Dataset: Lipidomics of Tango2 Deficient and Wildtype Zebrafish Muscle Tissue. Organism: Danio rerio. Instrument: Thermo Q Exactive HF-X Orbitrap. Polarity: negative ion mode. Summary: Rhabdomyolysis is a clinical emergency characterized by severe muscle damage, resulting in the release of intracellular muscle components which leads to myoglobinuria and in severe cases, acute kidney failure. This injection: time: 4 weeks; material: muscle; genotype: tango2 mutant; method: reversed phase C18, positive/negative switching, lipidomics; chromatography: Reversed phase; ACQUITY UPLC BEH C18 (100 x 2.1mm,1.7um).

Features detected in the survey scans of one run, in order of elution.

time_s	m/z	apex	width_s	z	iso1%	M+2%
925	248.9732	2.3e5	11	-	-	-
926	867.0830	3.2e5	28	-	-	-
926	346.9934	2.4e5	13	-	-	-
926	356.9975	2.2e5	25	-	-	-
926	358.9942	2.1e5	23	-	-	-
928	1012.0441	1.5e6	8	1	69	30
928	1403.9997	8.4e5	44	1	92	-
928	531.7991	6.2e5	165	1	49	-
929	787.8313	9.9e5	9	1	67	-
929	549.8462	2.6e5	55	-	-	-
932	353.2002	3.8e5	23	-	-	-
932	673.4837	2.2e5	24	-	-	-
933	862.5926	1.0e6	16	1	40	-
933	301.6744	4.0e5	9	-	-	-
933	1406.0056	3.5e5	40	-	-	-
934	801.8450	1.1e6	7	1	46	-
934	721.4827	2.6e5	53	-	-	-
934	774.8176	2.5e5	28	-	-	-
936	225.7982	4.4e5	114	-	-	-
936	895.1352	3.5e5	213	-	-	-
936	465.7871	2.5e5	55	-	-	-
936	745.4815	2.3e5	24	-	-	-
937	521.0216	4.7e5	60	-	-	-
937	533.7991	4.2e5	76	-	-	-
937	612.0394	3.1e5	37	-	-	-
937	919.1680	3.1e5	91	-	-	-
937	332.9969	3.0e5	230	-	-	-
937	381.0152	2.7e5	126	-	-	-
938	297.8693	7.0e5	177	-	-	-
938	537.7936	3.6e5	37	-	-	-
938	209.8336	2.1e5	35	-	-	-
940	228.9693	2.2e5	13	-	-	-
940	736.5868	2.2e5	21	-	-	-
940	455.0134	2.2e5	37	-	-	-
941	1432.0225	2.7e5	57	-	-	-
942	539.7883	9.9e5	191	-	-	-
942	1084.1045	4.5e5	8	1	77	-
942	365.0030	3.0e5	25	-	-	-
944	343.0185	2.1e5	13	-	-	-
945	773.8152	3.2e5	37	-	-	-
945	1486.1689	3.0e5	7	1	109	-
946	863.5579	6.6e5	11	-	-	-
946	539.0320	2.7e5	193	-	-	-
946	240.9893	2.3e5	25	-	-	-
946	867.0859	2.2e5	21	-	-	-
949	863.6269	3.4e5	15	-	-	-
949	320.9964	2.8e5	108	-	-	-
950	1054.0895	1.0e6	12	1	90	44
952	862.5188	2.5e5	13	-	-	-
952	704.4758	2.3e5	41	-	-	-
952	395.0109	2.2e5	53	-	-	-
953	218.8763	4.5e5	27	-	-	-
953	415.0171	2.8e5	397	-	-	-
954	829.8786	8.6e5	9	1	59	-
954	1498.9886	2.4e5	15	-	-	-
954	680.0284	2.3e5	21	-	-	-
954	301.6716	2.3e5	11	-	-	-
956	569.0226	2.1e5	12	-	-	-
958	420.9907	2.9e5	21	-	-	-
958	463.0198	2.2e5	8	-	-	-
960	843.8942	9.6e5	13	1	55	-
960	281.0025	2.3e5	28	-	-	-
961	1566.9706	2.4e5	9	-	-	-
961	762.6011	2.3e5	17	-	-	-
962	301.6883	4.2e5	15	-	-	-
962	673.4846	2.8e5	17	-	-	-
962	878.4979	2.4e5	11	-	-	-
964	536.7946	4.5e5	95	-	-	-
964	301.6730	2.9e5	21	-	-	-
964	296.9968	2.4e5	21	-	-	-
964	264.9904	2.4e5	122	-	-	-
965	1126.1535	5.3e5	11	-	-	-
965	218.8677	5.1e5	7	-	-	-
965	248.9956	2.4e5	61	-	-	-
965	341.1088	2.2e5	36	-	-	-
966	539.0315	3.1e5	25	-	-	-
966	1406.0057	2.5e5	17	-	-	-
968	736.5877	2.7e5	25	-	-	-
968	511.0379	2.3e5	59	-	-	-
969	385.0091	2.9e5	147	-	-	-
969	519.0251	2.7e5	41	-	-	-
970	216.9888	2.7e5	259	-	-	-
970	455.0134	2.4e5	27	-	-	-
970	857.9118	2.2e5	13	-	-	-
972	232.9315	2.5e5	25	-	-	-
973	553.8408	7.1e5	167	-	-	-
973	1040.1143	2.5e5	21	-	-	-
974	1096.1376	8.9e5	12	1	76	39
974	730.6205	4.4e5	116	-	-	-
974	1554.2306	4.2e5	8	-	-	-
974	839.0906	3.0e5	44	-	-	-
974	254.9864	2.2e5	20	-	-	-
976	1446.9545	3.2e5	13	-	-	-
976	861.6221	2.4e5	12	-	-	-
976	581.5283	2.2e5	15	-	-	-
977	878.0787	2.7e5	35	-	-	-
978	815.8632	3.3e5	52	1	71	-
978	791.4688	2.8e5	9	-	-	-
978	1474.9868	2.7e5	11	-	-	-
978	680.0289	2.3e5	8	-	-	-
980	862.5269	3.0e5	12	-	-	-
981	871.9248	5.8e5	16	-	-	-
981	855.0932	2.3e5	55	-	-	-
981	300.9909	2.2e5	28	-	-	-
982	863.5272	1.1e6	12	1	31	-
982	872.9275	5.2e5	9	-	-	-
982	867.0849	2.9e5	19	-	-	-
982	549.8463	2.4e5	39	-	-	-
982	1445.9470	2.2e5	31	-	-	-
985	762.6013	2.8e5	83	-	-	-
986	862.6364	6.6e5	9	-	-	-
986	864.5420	3.7e5	11	-	-	-
988	207.1388	4.6e5	161	-	-	-
988	886.9427	4.5e5	28	-	-	-
988	673.4846	2.6e5	21	-	-	-
988	201.9405	2.5e5	42	-	-	-
989	885.9411	4.7e5	50	-	-	-
989	283.0002	2.5e5	49	-	-	-
989	737.5838	2.2e5	13	-	-	-
990	248.9732	2.2e5	93	-	-	-
992	863.5404	1.0e6	11	-	-	-
993	1027.8689	4.9e5	117	-	-	-
993	1566.9690	2.1e5	12	-	-	-
994	911.1453	2.9e5	27	-	-	-
994	540.0374	2.2e5	16	-	-	-
996	554.8412	3.2e5	75	-	-	-
996	1096.1364	2.5e5	16	-	-	-
996	699.5002	2.2e5	20	-	-	-
997	719.4677	3.8e5	124	-	-	-
998	301.8630	2.5e5	109	-	-	-
1000	863.5574	6.7e5	19	-	-	-
1000	1138.1857	6.3e5	15	1	84	-
1000	862.5582	2.8e5	12	-	-	-
1001	804.5778	3.8e5	69	-	-	-
1001	725.6431	3.4e5	84	-	-	-
1001	263.7723	2.3e5	28	-	-	-
1003	862.6077	1.1e6	18	-	-	-
1004	218.8704	5.7e5	47	-	-	-
1004	823.0748	3.5e5	50	-	-	-
1004	1431.0146	2.3e5	15	-	-	-
1007	339.1997	3.9e5	146	-	-	-
1007	473.2829	3.3e5	51	-	-	-
1007	723.4995	2.6e5	9	-	-	-
1007	719.5890	2.5e5	30	-	-	-
1008	1622.2938	3.4e5	9	-	-	-
1008	218.8638	3.2e5	28	-	-	-
1008	455.0129	2.2e5	13	-	-	-
1009	746.6146	6.4e5	106	-	-	-
1009	1624.3008	3.3e5	8	-	-	-
1009	919.1676	2.3e5	27	-	-	-
1009	242.9865	2.2e5	30	-	-	-
1009	352.8538	2.1e5	9	-	-	-
1011	551.8457	2.3e5	9	-	-	-
1012	535.7942	1.1e6	198	-	-	-
1012	1017.8421	2.6e5	24	-	-	-
1012	861.6191	2.6e5	24	-	-	-
1013	913.9729	4.5e5	18	1	78	-
1015	218.8736	5.5e5	24	-	-	-
1015	703.4726	5.5e5	88	-	-	-
1015	857.9115	2.9e5	28	-	-	-
1015	396.8787	2.3e5	62	-	-	-
1016	265.1486	2.0e6	165	-	-	-
1016	745.6115	9.8e5	109	-	-	-
1016	293.1799	9.2e5	139	-	-	-
1016	747.4981	7.1e5	85	-	-	-
1016	202.9394	3.8e5	27	-	-	-
1016	1028.8712	3.7e5	31	-	-	-
1016	878.4992	3.1e5	22	-	-	-
1016	412.8523	3.0e5	137	-	-	-
1016	699.4995	2.9e5	55	-	-	-
1016	264.9904	2.6e5	25	-	-	-
1016	519.0248	2.3e5	5	-	-	-
1017	927.9886	5.4e5	14	1	72	-
1017	311.1686	4.7e5	162	-	-	-
1017	721.4825	3.4e5	93	-	-	-
1017	864.5495	3.1e5	24	-	-	-
1017	1666.9646	2.5e5	32	-	-	-
1017	723.5000	2.3e5	7	-	-	-
1017	791.4695	2.2e5	30	-	-	-
1019	301.6746	3.9e5	7	-	-	-
1020	1566.9719	2.7e5	12	-	-	-
1020	612.0391	2.6e5	21	-	-	-
1021	919.1678	2.9e5	16	-	-	-
1023	863.6052	4.2e5	16	-	-	-
1023	680.0285	2.8e5	54	-	-	-
1023	373.0098	2.6e5	55	-	-	-
1023	461.7926	2.2e5	26	-	-	-
1023	511.0377	2.2e5	22	-	-	-
1024	1075.0773	3.4e5	32	-	-	-
1024	862.5250	3.2e5	19	-	-	-
1024	322.9930	2.1e5	22	-	-	-
1026	320.9964	2.5e5	52	-	-	-
1026	248.9957	2.5e5	66	-	-	-
1026	246.9997	2.1e5	73	-	-	-
1027	862.6094	1.1e6	15	-	-	-
1027	863.5592	4.7e5	10	-	-	-
1027	465.7872	3.1e5	73	-	-	-
1028	1181.2346	4.1e5	15	-	-	-
1028	723.4998	3.1e5	44	-	-	-
1028	551.8458	2.6e5	11	-	-	-
